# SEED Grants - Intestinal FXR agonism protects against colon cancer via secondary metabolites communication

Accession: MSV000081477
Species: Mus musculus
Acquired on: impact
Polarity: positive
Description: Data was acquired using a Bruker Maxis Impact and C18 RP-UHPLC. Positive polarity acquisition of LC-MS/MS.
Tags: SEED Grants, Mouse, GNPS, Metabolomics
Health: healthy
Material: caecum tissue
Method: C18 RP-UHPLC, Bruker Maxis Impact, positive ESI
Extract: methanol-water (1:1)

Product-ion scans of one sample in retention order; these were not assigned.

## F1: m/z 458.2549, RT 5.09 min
strong (>30%): 183.103
medium (5-30%): 184.106 182.096

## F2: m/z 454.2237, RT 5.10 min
strong (>30%): 183.103 182.097
medium (5-30%): 184.106

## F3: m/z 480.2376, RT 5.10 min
strong (>30%): 480.235
medium (5-30%): 298.140 183.102
weak (<5%): 299.147 157.105 225.121 259.151 350.191 350.127 227.112 197.118 130.093 198.099 245.145 213.111 385.280 162.109 207.153 235.149 357.191 173.121 184.105 203.184 293.048 478.355 353.220 153.067 227.132

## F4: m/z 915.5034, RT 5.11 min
strong (>30%): 183.102
medium (5-30%): 184.106 182.097 458.253
weak (<5%): 129.101

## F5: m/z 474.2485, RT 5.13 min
strong (>30%): 199.098
medium (5-30%): 183.102 274.143 200.100 198.093 148.077 164.071 146.062 275.146 276.161
weak (<5%): 171.104 357.280 83.085

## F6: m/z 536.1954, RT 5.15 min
strong (>30%): 183.102 263.060
medium (5-30%): 184.105 182.096 264.061
weak (<5%): 262.054

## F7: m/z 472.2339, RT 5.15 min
strong (>30%): 199.097
medium (5-30%): 274.142 183.103 200.101 146.060 198.090 164.071 275.144
weak (<5%): 171.101 256.132 184.105

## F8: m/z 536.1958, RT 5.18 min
strong (>30%): 183.103 263.059
medium (5-30%): 184.106 182.096 264.063
weak (<5%): 262.052

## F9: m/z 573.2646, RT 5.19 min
strong (>30%): 197.118
medium (5-30%): 198.122 196.114 183.103 447.240 283.119 301.125 211.136 465.254 539.285 483.265
weak (<5%): 182.098 284.125 184.105 405.154 225.111 337.263 484.278 360.175

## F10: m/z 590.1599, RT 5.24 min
strong (>30%): 590.160 531.147
medium (5-30%): 532.150 529.153 197.119
weak (<5%): 588.164 183.102 472.134 533.150 530.152

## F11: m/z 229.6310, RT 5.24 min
strong (>30%): 183.103 199.074 166.076
medium (5-30%): 184.108 182.096 165.070 167.083
weak (<5%): 181.086 200.075 198.067

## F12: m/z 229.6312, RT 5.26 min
strong (>30%): 183.102 199.075
medium (5-30%): 166.078 184.108 167.081 198.066 182.098 165.067 180.083 120.079
weak (<5%): 168.085 181.085 200.075 185.113 152.061 133.097

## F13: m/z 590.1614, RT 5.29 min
strong (>30%): 590.161 531.147
medium (5-30%): 532.151 588.165 183.101
weak (<5%): 472.133 529.151 533.155 211.133 315.146 197.115

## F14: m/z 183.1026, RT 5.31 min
strong (>30%): 183.103 166.075 181.087
medium (5-30%): 167.076 180.080 168.079 165.069 154.073 142.075 153.067 155.082
weak (<5%): 140.063 169.063 144.079 115.053 143.078 130.078 117.057 152.063 164.061 139.053 157.086 141.069

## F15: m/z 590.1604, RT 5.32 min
strong (>30%): 590.160 531.147
medium (5-30%): 211.134 532.153 183.103 209.084 588.159 212.136
weak (<5%): 197.118 314.124 472.133 210.085 529.153 533.157 530.151 184.104 207.102 573.361 140.070

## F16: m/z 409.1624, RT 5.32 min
strong (>30%): 409.159
medium (5-30%): 133.104 145.099 173.133 355.264 119.089 261.181 256.210 273.222 356.269 135.081 259.169 107.088 197.118 199.149 213.169 149.130 255.210 121.100 257.236 285.252 171.119 121.117 144.092 183.094 175.149 357.237 91.056

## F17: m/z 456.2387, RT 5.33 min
strong (>30%): 183.102
medium (5-30%): 182.096 184.106

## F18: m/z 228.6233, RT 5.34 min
strong (>30%): 183.103 166.076
medium (5-30%): 182.094 199.073 165.072 184.110 167.079 159.067 147.044 180.078 105.032 116.062 174.057 168.081 200.079 129.032 156.087 134.061 117.066 201.077
weak (<5%): 181.102 162.050 128.049 119.076 187.094 146.051 154.076 177.077

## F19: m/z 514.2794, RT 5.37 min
strong (>30%): 225.112 514.282 226.118 227.130 213.113 183.103
medium (5-30%): 212.107 214.115 241.143 229.091 499.255 196.112 224.105 228.128 195.100 197.117 211.130 184.088 209.079 284.048
weak (<5%): 270.113 317.208 211.091 280.157 325.125 391.235 287.137 512.299

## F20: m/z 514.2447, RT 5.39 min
strong (>30%): 225.113
medium (5-30%): 183.102 226.116 224.107 184.087

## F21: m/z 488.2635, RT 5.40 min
strong (>30%): 213.113 148.076
medium (5-30%): 214.116 276.159 212.107 149.079
weak (<5%): 198.090 185.118 197.120

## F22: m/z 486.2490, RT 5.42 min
strong (>30%): 213.113
medium (5-30%): 214.116 212.107 274.143 198.090 146.060

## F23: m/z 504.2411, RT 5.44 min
strong (>30%): 183.103
medium (5-30%): 182.097 184.106

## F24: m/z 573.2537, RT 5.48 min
strong (>30%): 214.079 425.199
medium (5-30%): 206.073 262.081 215.082 138.046 213.076 232.093 424.194 489.229 426.204 188.064 179.095 184.086 178.074 216.072 176.081 166.056 158.071 315.131
weak (<5%): 427.201 219.058 217.064 167.079 263.081 205.073 299.023 367.205

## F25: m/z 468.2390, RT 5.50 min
strong (>30%): 197.118
medium (5-30%): 198.122 196.112 183.102

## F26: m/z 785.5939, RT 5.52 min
strong (>30%): 357.277
medium (5-30%): 358.285 120.082 183.102 395.150 375.286 129.103 221.153 263.201 159.093 213.090
weak (<5%): 211.141 103.055 339.265 135.117 175.146 199.106 149.130 341.140 161.130 173.129 84.082 197.117 391.187 159.112 783.397 195.139 744.638

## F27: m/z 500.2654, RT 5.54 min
strong (>30%): 211.135 197.118 500.266 227.093
medium (5-30%): 212.138 374.199 199.097 198.121 387.177 183.099 200.104 211.091 402.193 359.171
weak (<5%): 153.067 244.141 269.137 375.210 226.084 213.152 196.113 210.130 403.194 421.785 129.083 225.111 193.103 279.036

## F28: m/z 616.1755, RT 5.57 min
strong (>30%): 616.176 557.162
medium (5-30%): 558.167 614.182
weak (<5%): 559.169 555.166 498.148 211.138 499.155

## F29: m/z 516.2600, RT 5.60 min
strong (>30%): 241.108 199.098
medium (5-30%): 242.111 240.102 200.100 198.091

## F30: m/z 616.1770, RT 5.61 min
strong (>30%): 616.177 557.162
medium (5-30%): 558.166 614.183
weak (<5%): 555.171 559.170 498.149 556.175 241.107 197.120 499.150
